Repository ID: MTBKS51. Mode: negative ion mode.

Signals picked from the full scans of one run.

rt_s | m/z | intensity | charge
263 | 829.316 | 2.0e1 | -
263 | 101.029 | 1.9e1 | -
263 | 630.029 | 1.4e1 | -
263 | 134.990 | 1.2e1 | -
264 | 485.117 | 5.1e1 | -
264 | 494.090 | 2.9e1 | -
264 | 476.168 | 2.2e1 | -
264 | 486.128 | 1.2e1 | -
264 | 612.210 | 9.8e0 | -
264 | 179.058 | 4.1e1 | -
264 | 103.920 | 1.2e1 | -
264 | 113.029 | 1.1e1 | -
264 | 582.192 | 1.0e1 | -
264 | 477.195 | 9.0e0 | -
264 | 822.291 | 6.1e0 | -
265 | 371.102 | 2.2e1 | -
265 | 146.938 | 1.5e1 | -
265 | 830.352 | 6.1e0 | -
266 | 510.194 | 4.1e1 | -
266 | 190.931 | 8.1e0 | -
267 | 359.152 | 4.5e1 | -
267 | 756.227 | 6.1e0 | -
267 | 100.931 | 5.1e0 | -
268 | 633.250 | 4.7e1 | -
268 | 618.264 | 1.8e1 | -
268 | 845.305 | 1.2e1 | -
269 | 973.346 | 1.3e1 | -
269 | 101.955 | 8.3e0 | -
269 | 827.305 | 9.0e0 | -
270 | 183.011 | 1.5e1 | -
270 | 795.306 | 1.2e1 | -
271 | 769.213 | 1.7e1 | -
271 | 385.154 | 5.0e1 | -
271 | 100.938 | 9.2e0 | -
272 | 547.996 | 5.8e1 | -
272 | 525.047 | 4.9e1 | -
272 | 511.057 | 3.9e1 | -
272 | 482.065 | 3.6e1 | -
272 | 532.978 | 3.3e1 | -
272 | 571.979 | 2.7e1 | -
272 | 507.033 | 1.0e1 | -
272 | 152.898 | 2.6e1 | -
272 | 332.019 | 2.0e1 | -
273 | 210.903 | 1.5e1 | -
273 | 184.868 | 8.1e0 | -
273 | 632.030 | 1.4e1 | -
274 | 173.876 | 8.1e0 | -
274 | 528.114 | 2.9e1 | -
276 | 414.093 | 2.9e1 | -
277 | 645.136 | 5.4e1 | -
277 | 722.079 | 4.1e1 | -
277 | 641.166 | 2.4e1 | -
277 | 702.028 | 1.1e1 | -
277 | 823.996 | 9.1e0 | -
277 | 674.088 | 3.0e1 | -
277 | 795.243 | 2.5e1 | -
277 | 660.069 | 8.1e0 | -
278 | 630.066 | 5.2e1 | -
278 | 645.149 | 5.0e1 | -
278 | 718.075 | 2.1e1 | -
278 | 436.044 | 1.3e1 | -
278 | 115.924 | 1.2e1 | -
278 | 789.000 | 8.1e0 | -
279 | 978.313 | 1.3e1 | -
279 | 959.378 | 5.8e1 | 1
279 | 991.367 | 2.7e1 | -
280 | 975.381 | 5.2e1 | -
280 | 427.203 | 3.8e1 | -
280 | 352.868 | 7.1e0 | -
281 | 263.864 | 5.1e0 | -
282 | 620.120 | 5.8e1 | -
282 | 607.166 | 4.7e1 | -
282 | 621.119 | 4.2e1 | -
282 | 803.227 | 1.6e1 | -
282 | 190.933 | 1.1e1 | -
282 | 162.980 | 9.1e0 | -
282 | 576.124 | 9.1e0 | -
282 | 217.868 | 6.4e0 | -
282 | 429.791 | 6.1e0 | -
283 | 717.280 | 5.6e1 | -
283 | 206.977 | 1.6e1 | -
283 | 717.269 | 5.2e1 | -
283 | 510.182 | 2.2e1 | -
283 | 431.183 | 7.1e0 | -
284 | 183.019 | 1.8e1 | -
284 | 446.045 | 9.1e0 | -
284 | 489.151 | 5.1e0 | -
284 | 148.900 | 3.0e0 | -
285 | 555.229 | 2.0e1 | -
285 | 218.871 | 9.1e0 | -
285 | 103.922 | 1.3e1 | -
286 | 102.951 | 3.0e1 | -
286 | 585.203 | 2.1e1 | -
286 | 173.877 | 1.3e1 | -
286 | 101.945 | 1.1e1 | -
286 | 178.980 | 9.4e0 | -
286 | 469.774 | 6.1e0 | -
287 | 137.011 | 5.2e1 | -
287 | 718.282 | 3.6e1 | -
287 | 353.111 | 5.6e1 | -
287 | 103.925 | 1.8e1 | -
288 | 371.120 | 3.2e1 | -
288 | 115.922 | 1.7e1 | -
288 | 447.054 | 1.2e1 | -
288 | 829.275 | 4.1e0 | -
289 | 179.062 | 2.9e1 | -
289 | 539.347 | 1.9e1 | -
289 | 515.082 | 1.1e1 | -
290 | 505.128 | 2.8e1 | -
290 | 100.935 | 1.1e1 | -
290 | 218.876 | 9.1e0 | -
290 | 101.028 | 8.1e0 | -
290 | 697.365 | 6.1e0 | -
290 | 665.155 | 2.3e1 | -
290 | 1376.388 | 1.2e1 | -
291 | 577.165 | 2.1e1 | -
291 | 183.016 | 2.1e1 | -
291 | 146.942 | 1.4e1 | -
291 | 344.861 | 5.1e0 | -
291 | 190.928 | 1.0e1 | -
291 | 174.873 | 7.4e0 | -
292 | 965.323 | 4.4e1 | 1
292 | 206.978 | 1.6e1 | -
292 | 492.100 | 1.0e1 | -
294 | 389.133 | 4.8e1 | -
294 | 831.993 | 4.7e1 | -
294 | 505.134 | 3.5e1 | -
294 | 1142.064 | 9.1e0 | -
294 | 764.053 | 5.0e1 | -
294 | 780.047 | 4.7e1 | -
294 | 480.003 | 4.6e1 | -
294 | 207.027 | 4.3e1 | -
294 | 193.055 | 4.0e1 | -
294 | 477.056 | 2.0e1 | -
294 | 806.020 | 1.8e1 | -
294 | 443.008 | 1.2e1 | -
295 | 309.102 | 5.7e1 | -
295 | 740.071 | 5.1e1 | -
295 | 1125.071 | 4.7e1 | -
295 | 1094.119 | 3.7e1 | -
295 | 135.048 | 2.9e1 | -
295 | 1096.104 | 2.7e1 | -
295 | 700.122 | 2.5e1 | -
295 | 563.124 | 2.3e1 | -
295 | 1097.122 | 2.1e1 | -
295 | 595.137 | 2.1e1 | -
295 | 679.388 | 1.9e1 | -
295 | 767.026 | 1.8e1 | -
295 | 766.031 | 1.8e1 | -
295 | 763.311 | 1.5e1 | -
295 | 477.069 | 2.9e1 | -
295 | 1089.152 | 1.7e1 | -
295 | 152.047 | 1.4e1 | -
296 | 832.994 | 3.2e1 | -
296 | 716.038 | 3.2e1 | -
296 | 699.113 | 2.9e1 | -
296 | 203.073 | 2.4e1 | -
296 | 777.050 | 2.3e1 | -
296 | 394.010 | 3.9e1 | -
296 | 823.303 | 3.8e1 | -
296 | 485.997 | 2.8e1 | -
296 | 831.017 | 2.5e1 | -
296 | 446.116 | 2.1e1 | -
296 | 447.118 | 1.5e1 | -
296 | 709.113 | 1.1e1 | -
297 | 351.165 | 3.4e1 | -
298 | 763.281 | 2.7e1 | -
298 | 754.056 | 1.1e1 | -
299 | 225.069 | 4.3e1 | -
299 | 696.150 | 1.3e1 | -
299 | 960.351 | 1.0e1 | -
299 | 395.004 | 5.0e1 | -
299 | 392.992 | 3.9e1 | -
299 | 785.980 | 3.9e1 | 1
299 | 1127.049 | 1.9e1 | -
299 | 102.948 | 1.5e1 | -
299 | 808.327 | 1.0e1 | -
299 | 632.075 | 8.4e0 | -
299 | 775.033 | 5.7e0 | -
300 | 455.035 | 5.0e1 | -
300 | 420.986 | 4.7e1 | -
300 | 143.953 | 4.2e1 | -
300 | 231.930 | 2.5e1 | -
300 | 919.287 | 1.0e1 | -
300 | 563.136 | 1.3e1 | -
300 | 828.986 | 1.0e1 | -
301 | 562.118 | 1.9e1 | -
302 | 115.921 | 1.1e1 | -
303 | 807.298 | 1.6e1 | -
303 | 103.921 | 1.5e1 | -
303 | 731.242 | 1.2e1 | -
303 | 262.876 | 9.1e0 | -
304 | 519.188 | 4.3e1 | -
304 | 753.224 | 3.4e1 | -
304 | 357.136 | 5.6e1 | -
305 | 137.010 | 4.7e1 | -
305 | 174.872 | 1.1e1 | -
306 | 207.033 | 5.8e1 | -
306 | 145.937 | 1.2e1 | -
307 | 119.052 | 3.4e1 | -
307 | 117.935 | 8.7e0 | -
307 | 613.103 | 5.1e0 | -
307 | 709.120 | 5.1e0 | -
308 | 823.301 | 2.4e1 | -
309 | 427.196 | 3.6e1 | -
309 | 514.115 | 3.2e1 | -
309 | 415.209 | 2.8e1 | -
309 | 367.180 | 2.7e1 | -
309 | 537.335 | 1.5e1 | -
309 | 420.051 | 1.2e1 | -
309 | 515.126 | 1.1e1 | -
310 | 841.298 | 1.0e1 | -
310 | 427.098 | 2.9e1 | -
310 | 162.984 | 1.3e1 | -
310 | 134.989 | 1.1e1 | -
310 | 178.980 | 1.1e1 | -
311 | 117.927 | 8.3e0 | -
312 | 338.075 | 6.1e0 | -
312 | 533.166 | 3.3e1 | -
312 | 206.977 | 2.1e1 | -
312 | 753.222 | 1.5e1 | -
312 | 100.935 | 9.9e0 | -
312 | 837.286 | 7.1e0 | -
313 | 145.937 | 1.7e1 | -
313 | 695.149 | 1.1e1 | -
313 | 112.989 | 7.1e0 | -
313 | 183.017 | 1.7e1 | -
314 | 262.868 | 1.1e1 | -
315 | 206.973 | 2.0e1 | -
315 | 731.064 | 1.7e1 | -
315 | 173.872 | 1.5e1 | -
315 | 579.115 | 6.1e0 | -
315 | 733.060 | 4.1e0 | -
315 | 115.923 | 1.8e1 | -
315 | 161.047 | 1.5e1 | -
315 | 117.936 | 1.1e1 | -
316 | 121.031 | 3.5e1 | -
316 | 381.961 | 1.8e1 | -
317 | 807.303 | 1.7e1 | -
318 | 979.108 | 2.4e1 | 1
318 | 427.101 | 2.0e1 | -
318 | 941.203 | 1.9e1 | -
318 | 554.063 | 1.9e1 | -
318 | 754.238 | 1.7e1 | -
318 | 943.183 | 1.5e1 | -
318 | 708.942 | 1.1e1 | -
318 | 118.992 | 8.1e0 | -
318 | 577.010 | 5.2e1 | -
318 | 152.900 | 2.5e1 | -
318 | 677.946 | 2.5e1 | -
318 | 730.060 | 2.3e1 | -
319 | 146.940 | 1.6e1 | -
319 | 443.819 | 8.1e0 | -
319 | 746.312 | 3.0e1 | -
319 | 435.060 | 1.3e1 | -
320 | 532.073 | 5.0e1 | -
320 | 781.292 | 4.9e1 | -
320 | 798.307 | 1.3e1 | -
320 | 549.140 | 1.0e1 | -
321 | 759.252 | 2.3e1 | -
321 | 807.321 | 2.1e1 | -
321 | 536.327 | 8.1e0 | -
321 | 777.326 | 4.8e1 | -
322 | 468.040 | 1.1e1 | -
322 | 901.298 | 7.7e0 | -
322 | 535.324 | 1.8e1 | -
322 | 145.931 | 1.6e1 | -
323 | 162.990 | 1.5e1 | -
323 | 758.242 | 1.2e1 | -
323 | 112.988 | 8.1e0 | -
324 | 484.073 | 2.1e1 | -
324 | 117.932 | 1.2e1 | -
324 | 190.927 | 9.6e0 | -
325 | 656.109 | 2.4e1 | -
325 | 103.919 | 1.5e1 | -
325 | 799.226 | 1.2e1 | -
325 | 561.127 | 8.1e0 | -
325 | 428.104 | 8.1e0 | -
325 | 757.238 | 3.4e1 | -
325 | 118.993 | 8.1e0 | -
326 | 385.137 | 3.6e1 | -
326 | 367.104 | 2.6e1 | -
326 | 179.110 | 2.5e1 | -
327 | 758.248 | 1.7e1 | -
327 | 134.989 | 1.5e1 | -
327 | 742.049 | 1.5e1 | -
327 | 573.161 | 2.9e1 | -
328 | 681.376 | 3.3e1 | -
328 | 133.018 | 1.4e1 | -
329 | 725.134 | 9.1e0 | -
329 | 733.272 | 9.1e0 | -
330 | 730.039 | 1.0e1 | -
330 | 645.283 | 8.1e0 | -
330 | 165.912 | 7.1e0 | -
331 | 133.014 | 1.1e1 | -
331 | 824.296 | 6.1e0 | -
331 | 187.098 | 4.2e1 | -
331 | 178.982 | 1.3e1 | -
331 | 145.932 | 1.2e1 | -
332 | 125.099 | 2.4e1 | -
332 | 100.935 | 1.3e1 | -
332 | 112.988 | 1.1e1 | -
332 | 118.998 | 6.1e0 | -
333 | 1151.350 | 4.1e0 | -
333 | 469.132 | 9.1e0 | -
334 | 757.236 | 3.7e1 | -
334 | 115.923 | 2.1e1 | -
335 | 145.937 | 1.9e1 | -
335 | 691.103 | 1.2e1 | -
335 | 118.992 | 7.6e0 | -
335 | 162.893 | 6.1e0 | -
336 | 144.933 | 7.1e0 | -
336 | 693.097 | 5.1e0 | -
336 | 178.844 | 5.1e0 | -
336 | 125.937 | 3.0e0 | -
337 | 162.983 | 1.7e1 | -
337 | 117.931 | 1.4e1 | -
337 | 469.775 | 1.0e1 | -
337 | 112.986 | 1.2e1 | -
338 | 183.015 | 1.5e1 | -
338 | 152.900 | 8.1e0 | -
338 | 707.172 | 4.1e0 | -
338 | 206.980 | 2.1e1 | -
338 | 146.941 | 2.0e1 | -
338 | 730.030 | 1.2e1 | -
338 | 767.397 | 6.1e0 | -
338 | 171.937 | 4.1e0 | -
339 | 471.183 | 1.6e1 | -
339 | 218.866 | 1.0e1 | -
339 | 523.345 | 1.9e1 | -
339 | 451.078 | 5.1e0 | -
340 | 130.893 | 3.0e0 | -
340 | 487.078 | 7.1e0 | -
341 | 102.951 | 3.3e1 | -
341 | 115.922 | 2.5e1 | -
341 | 181.130 | 1.9e1 | -
341 | 162.987 | 1.6e1 | -
341 | 745.264 | 1.1e1 | -
342 | 181.126 | 1.9e1 | -
342 | 118.994 | 1.0e1 | -
342 | 112.986 | 2.5e1 | -
342 | 544.180 | 1.8e1 | -
342 | 100.936 | 1.3e1 | -
342 | 217.860 | 6.1e0 | -
343 | 218.878 | 8.0e0 | -
343 | 115.924 | 2.4e1 | -
343 | 112.990 | 1.9e1 | -
343 | 117.935 | 1.2e1 | -
343 | 428.179 | 5.1e0 | -
344 | 543.165 | 4.8e1 | -
344 | 146.937 | 1.8e1 | -
345 | 607.154 | 1.0e1 | -
345 | 101.944 | 8.1e0 | -
345 | 133.021 | 6.8e0 | -
345 | 732.083 | 1.7e1 | -
345 | 117.931 | 1.5e1 | -
345 | 762.033 | 1.2e1 | -
345 | 205.130 | 5.1e0 | -
346 | 693.097 | 3.1e1 | -
346 | 613.158 | 2.5e1 | -
346 | 546.088 | 1.2e1 | -
346 | 824.056 | 7.1e0 | -
346 | 745.298 | 4.5e1 | -
346 | 690.094 | 4.3e1 | -
346 | 190.928 | 1.3e1 | -
346 | 462.105 | 8.8e0 | -
346 | 144.924 | 6.0e0 | -
347 | 839.296 | 5.8e1 | -
347 | 840.312 | 2.9e1 | -
347 | 839.032 | 7.9e0 | -
348 | 102.952 | 3.1e1 | -
348 | 577.327 | 1.5e1 | -
348 | 861.223 | 1.7e1 | -
348 | 118.936 | 7.0e0 | -
349 | 689.108 | 1.0e1 | -
349 | 206.974 | 2.4e1 | -
350 | 134.990 | 1.2e1 | -
350 | 420.060 | 9.1e0 | -
350 | 129.936 | 4.1e0 | -
350 | 206.978 | 1.9e1 | -
350 | 103.924 | 1.7e1 | -
351 | 577.327 | 1.5e1 | -
352 | 749.228 | 6.1e0 | -
352 | 118.997 | 9.1e0 | -
353 | 693.094 | 6.1e0 | -
353 | 593.315 | 3.0e0 | -
353 | 464.111 | 3.7e1 | -
353 | 519.312 | 2.9e1 | -
354 | 137.011 | 5.1e1 | -
354 | 561.344 | 6.1e0 | -
354 | 379.780 | 5.1e0 | -
354 | 523.341 | 2.3e1 | -
354 | 125.876 | 5.1e0 | -
355 | 179.116 | 9.9e0 | -
355 | 765.383 | 8.9e0 | -
355 | 183.017 | 1.6e1 | -
355 | 103.921 | 1.4e1 | -
356 | 206.977 | 2.2e1 | -
356 | 134.989 | 1.2e1 | -
356 | 496.719 | 4.1e0 | -
